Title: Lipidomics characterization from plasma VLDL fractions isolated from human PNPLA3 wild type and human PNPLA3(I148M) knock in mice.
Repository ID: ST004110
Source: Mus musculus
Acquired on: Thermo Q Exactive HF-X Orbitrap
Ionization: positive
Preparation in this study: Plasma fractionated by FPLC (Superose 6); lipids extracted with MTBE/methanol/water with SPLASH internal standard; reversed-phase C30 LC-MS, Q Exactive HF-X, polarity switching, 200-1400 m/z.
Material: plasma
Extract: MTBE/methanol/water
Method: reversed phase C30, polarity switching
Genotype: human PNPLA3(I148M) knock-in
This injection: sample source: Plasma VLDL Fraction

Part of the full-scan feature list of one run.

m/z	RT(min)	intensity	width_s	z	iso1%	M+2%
239.1113	12.33	7.1e6	11	1	8	-
737.6411	12.33	6.4e6	9	-	-	-
225.0957	12.33	3.8e6	11	-	-	-
201.1346	12.33	1.4e6	20	-	-	-
202.1298	12.33	1.0e6	16	-	-	-
742.5612	12.35	8.5e6	7	1	42	12
764.5439	12.35	4.0e6	6	1	47	-
225.1709	12.35	3.5e6	19	-	-	-
792.5898	12.35	1.6e6	9	1	59	-
209.1761	12.35	1.2e6	24	-	-	-
759.5879	12.36	4.4e7	7	1	41	11
570.5474	12.36	3.1e7	7	1	41	9
569.5412	12.36	1.9e6	7	-	-	-
745.6566	12.36	1.5e6	19	1	61	-
338.3415	12.36	1.2e6	18	-	-	-
408.3082	12.36	9.7e5	19	-	-	-
732.5543	12.37	1.3e7	10	1	44	12
369.3514	12.37	1.3e7	10	1	30	5
729.5910	12.37	2.8e6	11	1	45	12
322.2951	12.37	1.6e6	402	-	-	-
830.6253	12.37	1.4e6	6	1	45	-
703.6276	12.39	2.3e6	16	1	44	10
271.1513	12.39	1.4e6	18	-	-	-
343.1725	12.39	1.1e6	18	-	-	-
610.1846	12.42	1.1e6	8	1	64	39
723.6024	12.43	7.1e6	17	1	49	14
764.5225	12.45	1.6e7	8	1	53	13
858.5999	12.48	1.2e6	9	1	63	-
783.4878	12.52	1.5e6	10	-	-	-
782.5701	12.55	4.7e8	10	1	48	13
804.5516	12.55	1.8e7	10	1	51	-
793.5602	12.55	2.0e6	9	2	102	-
805.0521	12.55	1.0e6	10	-	-	-
820.5245	12.57	9.9e5	10	1	50	-
700.5727	12.57	9.3e5	6	-	-	-
782.6362	12.58	4.2e6	10	1	46	-
782.6543	12.58	4.1e6	10	1	46	-
782.6052	12.58	4.1e6	7	-	-	-
790.5379	12.58	2.5e6	9	1	62	-
808.5852	12.64	9.4e7	9	1	53	15
707.6061	12.64	4.1e6	7	1	55	13
830.5673	12.64	3.8e6	9	1	46	-
745.6567	12.64	1.4e6	8	1	42	-
723.6015	12.65	4.8e6	7	1	53	-
820.5853	12.70	2.2e6	10	1	60	20
758.4885	12.73	4.3e6	13	-	-	-
769.5605	12.76	3.3e6	11	2	82	-
1149.3443	12.76	1.4e6	9	-	-	-
777.5414	12.76	1.3e6	9	2	91	-
758.5700	12.77	8.4e8	11	1	47	12
780.5515	12.77	2.3e7	13	1	49	-
1148.3413	12.79	1.3e6	9	2	128	-
781.0531	12.79	1.3e6	11	-	-	-
796.5254	12.80	1.8e6	9	-	-	-
760.6069	12.80	1.1e6	4	-	-	-
1156.8243	12.80	1.0e6	6	-	-	-
705.5895	12.82	1.3e6	11	1	52	-
398.7617	12.82	1.2e6	12	2	65	-
784.5852	12.88	9.9e7	11	1	49	13
740.5231	12.88	3.8e6	6	1	52	15
522.5975	12.89	6.2e6	6	1	37	9
834.6016	12.89	2.7e6	9	1	48	20
680.4806	12.92	7.8e6	19	1	47	13
790.5750	12.92	2.7e6	11	1	51	-
723.5150	12.92	1.9e6	18	1	52	-
773.6883	12.93	1.6e6	32	-	-	-
663.4540	12.95	1.0e7	19	1	46	11
751.5184	12.95	7.9e6	17	1	46	-
837.5905	12.95	1.2e6	12	1	53	-
766.5383	12.96	3.2e6	8	1	51	13
747.5231	12.96	2.1e6	13	-	-	-
745.6573	12.96	1.3e6	17	1	52	17
685.4359	12.98	4.0e6	13	-	-	-
707.4916	12.98	1.6e6	15	1	48	-
724.6049	13.01	4.3e6	13	-	-	-
707.6064	13.02	5.5e6	13	1	46	11
686.4395	13.02	1.9e6	12	-	-	-
748.5252	13.02	1.4e6	13	-	-	-
211.1553	13.02	1.4e6	14	-	-	-
726.4630	13.02	1.2e6	12	1	48	13
343.1725	13.02	9.6e5	13	1	19	-
820.5856	13.05	4.9e6	10	1	53	16
271.1513	13.05	1.5e6	13	1	10	-
723.6017	13.07	8.4e6	13	-	-	-
703.6300	13.07	3.1e6	14	1	43	11
687.6346	13.07	1.4e6	17	-	-	-
725.6082	13.07	1.3e6	13	1	20	-
716.5225	13.11	3.0e6	7	1	35	12
796.5849	13.14	2.6e6	10	1	55	17
764.6024	13.14	1.0e6	9	2	81	-
775.5954	13.15	1.1e7	11	1	48	11
753.6140	13.17	3.2e8	11	1	45	11
904.5915	13.18	2.5e7	8	1	53	17
752.6082	13.18	2.1e7	10	-	-	-
627.5348	13.18	7.1e6	8	1	55	16
887.5652	13.18	4.8e6	8	1	63	21
909.5467	13.20	1.8e6	8	1	53	-
753.5495	13.20	1.5e6	10	-	-	-
975.6273	13.20	1.1e6	8	1	69	17
742.5397	13.21	1.2e6	8	1	51	-
